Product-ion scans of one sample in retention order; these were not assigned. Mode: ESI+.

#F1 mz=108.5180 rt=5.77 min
above 30% of base peak: 87.0040 / 96.0096
10-30%: 77.9973 / 86.0071 / 97.9470 / 105.0136

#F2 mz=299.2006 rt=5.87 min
above 30% of base peak: 299.2015
10-30%: 84.0451 / 145.0980 / 159.1170 / 169.0997 / 184.1142 / 275.0519
below 10%: 84.0820 / 85.0621 / 86.0957 / 119.0860 / 129.0671 / 129.0978 / 131.0871 / 136.0803 / 146.1038 / 147.1168 / 160.0835 / 175.1132 / 180.0549 / 185.0933 / 278.1767

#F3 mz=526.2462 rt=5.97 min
above 30% of base peak: 197.0817 / 526.2476
10-30%: 413.3030 / 414.3052
below 10%: 81.0696 / 126.0200 / 135.1187 / 154.0653 / 157.1007 / 160.0437 / 161.1336 / 193.0860 / 231.0993 / 237.1115 / 263.1273 / 276.1255 / 342.1686 / 395.2893 / 401.2350 / 506.3235 / 508.2277 / 524.2830

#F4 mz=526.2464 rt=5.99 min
above 30% of base peak: 197.0802 / 526.2479
10-30%: 161.0930 / 401.2253 / 413.3092 / 508.2200
below 10%: 126.0175 / 135.1153 / 151.1086 / 154.0585 / 163.1107 / 217.1606 / 222.1036 / 235.0992 / 237.1052 / 241.1281 / 245.1212 / 395.2937 / 500.0347 / 506.3303 / 507.3105 / 508.1265

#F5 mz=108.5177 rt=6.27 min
above 30% of base peak: 87.0036 / 96.0085
10-30%: 82.9965 / 85.0051

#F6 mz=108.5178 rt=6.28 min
above 30% of base peak: 87.0043 / 90.0081 / 96.0118 / 105.0140 / 106.0062
10-30%: 99.9446

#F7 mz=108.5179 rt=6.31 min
above 30% of base peak: 77.9982 / 82.9985 / 86.0079 / 87.0041 / 96.0108 / 97.0116 / 98.0140 / 100.0136 / 106.0143

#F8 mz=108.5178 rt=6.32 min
above 30% of base peak: 87.0045
10-30%: 98.8642 / 99.9495
below 10%: 99.1144 / 105.0125

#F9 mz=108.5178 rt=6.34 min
above 30% of base peak: 78.0012 / 87.0031 / 96.0112

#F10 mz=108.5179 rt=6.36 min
above 30% of base peak: 82.9985 / 85.0064 / 87.0046 / 93.9981 / 105.0139 / 106.0129

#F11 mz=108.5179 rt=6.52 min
above 30% of base peak: 87.0045
10-30%: 77.9977 / 86.0065 / 96.0087 / 105.0154

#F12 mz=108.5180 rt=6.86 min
above 30% of base peak: 87.0038 / 96.0084 / 97.0097
10-30%: 97.9909 / 101.9531 / 106.0153

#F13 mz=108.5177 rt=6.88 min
above 30% of base peak: 87.0033 / 96.0086
10-30%: 77.9976 / 88.0062 / 97.0082 / 105.0139

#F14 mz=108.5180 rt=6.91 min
above 30% of base peak: 87.0035 / 96.0100
10-30%: 90.0084 / 97.9548 / 105.0160

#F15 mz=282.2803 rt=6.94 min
above 30% of base peak: 88.0419 / 121.1044 / 136.0733 / 145.9691 / 157.1255 / 160.0260 / 171.0829 / 185.0853 / 200.8644 / 206.0306 / 218.8724 / 221.0819 / 223.9796 / 229.9403 / 246.0350 / 252.2669 / 257.8965 / 264.2705 / 265.2719 / 272.1183 / 273.1093 / 279.9002

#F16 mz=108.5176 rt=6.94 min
above 30% of base peak: 98.5118
10-30%: 87.0024 / 96.0074 / 97.5143
below 10%: 86.5064 / 95.5136 / 105.0013

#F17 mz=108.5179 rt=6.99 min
above 30% of base peak: 81.0150 / 86.0071 / 86.0889 / 87.0032 / 96.0096
10-30%: 95.0091 / 100.9377

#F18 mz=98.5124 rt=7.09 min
above 30% of base peak: 79.0003 / 87.0059 / 96.0089 / 97.0101

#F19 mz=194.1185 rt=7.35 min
above 30% of base peak: 194.1201
10-30%: 154.9654
below 10%: 81.0708 / 131.9533 / 135.0416 / 148.0759

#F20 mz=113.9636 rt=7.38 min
above 30% of base peak: 108.0119 / 113.9647
10-30%: 90.9457 / 99.0081 / 100.9427 / 103.0111

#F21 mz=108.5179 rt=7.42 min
above 30% of base peak: 87.0041 / 96.0104
10-30%: 95.0190 / 97.0116 / 99.0144 / 104.9949 / 105.0143

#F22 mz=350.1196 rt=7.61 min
above 30% of base peak: 160.0442
10-30%: 114.0374 / 156.8916 / 177.0174 / 279.8176 / 334.1122
below 10%: 120.0841 / 134.0399 / 152.0460 / 157.0190 / 158.0923 / 158.9517 / 161.0196 / 184.0721 / 202.9674 / 223.0630 / 231.1080 / 284.0488 / 315.1744 / 316.0210 / 325.8227 / 331.1501

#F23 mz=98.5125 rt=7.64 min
above 30% of base peak: 87.0058 / 88.0052 / 88.9354 / 95.0136

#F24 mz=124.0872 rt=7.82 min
above 30% of base peak: 124.0878
below 10%: 80.0470 / 82.0045 / 115.0814

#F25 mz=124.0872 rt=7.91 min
above 30% of base peak: 124.0394 / 124.0878
10-30%: 123.0570

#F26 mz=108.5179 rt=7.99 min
above 30% of base peak: 96.0101 / 98.5123
10-30%: 87.0041 / 97.5139
below 10%: 98.4896 / 105.0151

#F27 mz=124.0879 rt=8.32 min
above 30% of base peak: 124.0867
below 10%: 84.0582 / 115.9637

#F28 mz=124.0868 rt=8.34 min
above 30% of base peak: 124.0867
10-30%: 116.9714

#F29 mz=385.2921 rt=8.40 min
above 30% of base peak: 385.2918
10-30%: 98.0623 / 99.0801 / 102.0547 / 121.0998 / 136.0787 / 177.1286 / 205.1684 / 215.1778 / 221.1120 / 274.0812 / 346.8148 / 349.2011 / 374.1999
below 10%: 161.0830 / 161.1336 / 247.2450 / 250.1263 / 337.1367 / 370.1783 / 383.2476 / 383.3307

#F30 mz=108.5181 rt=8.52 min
above 30% of base peak: 87.0031 / 96.0072 / 98.0185

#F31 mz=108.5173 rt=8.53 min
above 30% of base peak: 87.0040 / 96.0094

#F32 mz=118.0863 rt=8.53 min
above 30% of base peak: 118.0881
10-30%: 105.5436 / 113.3263 / 115.5254
below 10%: 96.5146 / 106.5380

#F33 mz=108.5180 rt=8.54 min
above 30% of base peak: 87.0026 / 92.0576 / 96.0100
10-30%: 78.0025 / 100.0125 / 105.0104

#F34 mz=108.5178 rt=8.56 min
above 30% of base peak: 98.5123
10-30%: 87.0057 / 96.0094 / 97.5122
below 10%: 87.0351 / 96.5168

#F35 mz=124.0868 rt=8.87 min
above 30% of base peak: 124.0409 / 124.0875
10-30%: 123.0584 / 123.0922

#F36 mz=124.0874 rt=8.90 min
above 30% of base peak: 124.0874
below 10%: 113.9678

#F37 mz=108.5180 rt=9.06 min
above 30% of base peak: 98.5123
10-30%: 86.9957 / 96.0095 / 105.0137

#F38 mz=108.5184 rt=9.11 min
above 30% of base peak: 77.9982 / 87.0046 / 96.0103

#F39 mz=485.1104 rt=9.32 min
above 30% of base peak: 485.1166
10-30%: 464.2912 / 477.2299
below 10%: 83.0847 / 160.0400 / 207.0440 / 216.0632 / 221.0244 / 226.0440 / 260.0846 / 275.0564 / 280.2255 / 297.1369 / 322.2378 / 327.9940 / 341.2951 / 344.2213 / 429.2967 / 442.8238 / 465.2892 / 470.0602 / 483.3450

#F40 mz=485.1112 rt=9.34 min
above 30% of base peak: 485.1150
10-30%: 85.0277 / 226.1144 / 306.2529 / 383.2345 / 482.2955
below 10%: 121.1035 / 155.0823 / 225.0606 / 227.0698 / 294.8776 / 298.9956 / 306.0301 / 314.0829 / 318.1390 / 340.3978 / 359.1732 / 360.9341 / 438.9519 / 474.2428 / 474.9839 / 482.1166

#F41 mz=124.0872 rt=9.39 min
above 30% of base peak: 124.0405 / 124.0874
10-30%: 123.0521 / 123.0936
below 10%: 124.0090

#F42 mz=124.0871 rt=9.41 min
above 30% of base peak: 124.0872
below 10%: 122.0249

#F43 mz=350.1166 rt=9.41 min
above 30% of base peak: 160.0444
10-30%: 80.9511 / 107.0463 / 108.0524 / 161.0476 / 178.0488 / 192.0674 / 196.0595 / 264.2704 / 267.1904 / 303.0682 / 305.1084 / 316.1099
below 10%: 83.0838 / 140.9976 / 163.1513 / 166.0354 / 184.0707 / 223.1266 / 227.1297 / 244.0831 / 348.2542

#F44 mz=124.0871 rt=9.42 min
above 30% of base peak: 124.0868
below 10%: 83.0647

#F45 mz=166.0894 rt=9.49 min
above 30% of base peak: 120.0791 / 124.0872
10-30%: 84.9590 / 126.9574 / 143.9995 / 147.0408 / 149.0741 / 150.0686
below 10%: 103.0548

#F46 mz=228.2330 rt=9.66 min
above 30% of base peak: 228.2292
10-30%: 159.9454 / 177.9787 / 188.1308 / 204.9633
below 10%: 149.0730 / 158.9633 / 171.0929 / 184.0213 / 196.9187 / 203.9352 / 210.0939 / 210.2104 / 212.0656

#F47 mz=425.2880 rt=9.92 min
above 30% of base peak: 425.2878
below 10%: 84.0799 / 86.0973 / 107.0426 / 158.9615 / 195.0891 / 249.7811 / 253.0918 / 262.1873 / 266.0703 / 307.1154 / 321.0630 / 333.0847 / 343.2128 / 353.2352 / 360.9486 / 385.2060 / 409.2667 / 416.7143 / 422.7802 / 423.2495 / 423.3488

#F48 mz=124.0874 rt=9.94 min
above 30% of base peak: 124.0883
below 10%: 113.9613

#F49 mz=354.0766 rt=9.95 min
above 30% of base peak: 184.0713 / 354.0761
10-30%: 99.0630 / 128.0741 / 132.9839 / 151.1517 / 179.0353 / 226.0717 / 244.0731 / 250.0969 / 268.1228 / 268.9780 / 274.0963 / 311.0120 / 316.1086 / 316.1653 / 334.1127 / 352.3243
below 10%: 91.0553 / 117.0706 / 133.0949 / 135.1178

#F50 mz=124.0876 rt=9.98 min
above 30% of base peak: 124.0877
below 10%: 79.0531

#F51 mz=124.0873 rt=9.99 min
above 30% of base peak: 124.0878
10-30%: 124.0386
below 10%: 123.0861

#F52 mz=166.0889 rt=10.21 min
above 30% of base peak: 120.0804
10-30%: 85.0759
below 10%: 84.9517 / 110.0951 / 124.0894 / 148.0868

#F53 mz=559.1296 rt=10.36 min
above 30% of base peak: 559.1293
below 10%: 169.0552 / 184.0747 / 214.1509 / 224.0647 / 225.0430 / 225.0708 / 227.0643 / 229.1515 / 261.1714 / 266.1092 / 299.0757 / 357.0738 / 371.1196 / 373.1041 / 395.7740 / 433.9998 / 471.2504 / 539.0612 / 539.3148 / 556.8937 / 557.3773

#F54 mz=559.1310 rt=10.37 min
above 30% of base peak: 559.1302
below 10%: 223.0632 / 224.0670 / 225.0530 / 226.0636 / 227.0413 / 228.0392 / 269.9863 / 283.0525 / 284.9940 / 286.0058 / 287.0192 / 300.0531 / 325.0802 / 355.0733 / 356.0734 / 357.0585 / 357.0854 / 371.0992 / 372.0936 / 373.1006 / 387.1132

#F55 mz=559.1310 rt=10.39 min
above 30% of base peak: 559.1311
below 10%: 223.0627 / 224.0663 / 225.0615 / 226.0395 / 254.8683 / 285.0066 / 286.0196 / 299.0841 / 301.0655 / 308.2140 / 322.2008 / 333.0492 / 354.0782 / 356.0778 / 357.0674 / 372.1021 / 373.0962 / 374.0630 / 374.1003 / 453.1614 / 556.2488

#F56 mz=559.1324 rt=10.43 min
above 30% of base peak: 559.1326
below 10%: 87.0583 / 170.0557 / 175.1526 / 208.0381 / 222.9463 / 225.0383 / 225.0615 / 226.0358 / 227.0211 / 241.9487 / 252.9692 / 299.0630 / 300.0678 / 304.2674 / 326.9334 / 355.3201 / 357.0665 / 371.0940 / 373.0965 / 416.7792 / 557.4676

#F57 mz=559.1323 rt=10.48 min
above 30% of base peak: 559.1276
below 10%: 81.0311 / 87.0789 / 116.0645 / 224.0681 / 225.0486 / 226.0435 / 267.9970 / 272.0642 / 285.0424 / 299.0644 / 336.0667 / 350.9698 / 355.0775 / 357.0693 / 373.1040 / 421.7624 / 502.1094 / 518.6121 / 551.5031 / 555.9416 / 557.4515

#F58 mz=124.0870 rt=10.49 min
above 30% of base peak: 124.0866
below 10%: 107.0609

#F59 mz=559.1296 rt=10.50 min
above 30% of base peak: 559.1309
10-30%: 374.0954
below 10%: 101.0980 / 136.1413 / 148.0960 / 224.0672 / 226.9695 / 250.0773 / 270.1863 / 281.0276 / 291.0623 / 299.0974 / 300.0325 / 302.0567 / 373.1043 / 413.0236 / 432.2214 / 439.2155 / 541.2598 / 549.4068 / 557.2626 / 557.5712

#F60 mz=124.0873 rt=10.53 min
above 30% of base peak: 124.0405 / 124.0878
10-30%: 123.0894
below 10%: 123.0510 / 124.0192

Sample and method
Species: Mus musculus
MS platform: maXis
Sample: method: reverse phase C18, ESI positive, maXis Impact HD; health: NASH, obesity, HCC,CD8KO, ABX; time: 11 months; antibiotics: ampicillin, vancomycin, neomycin, metronidazole; strain: C57Bl/6; extract: ethanol-water (9:1); treatment: high-fat diet; material: feces; genotype: Cd8a knockout
Dataset: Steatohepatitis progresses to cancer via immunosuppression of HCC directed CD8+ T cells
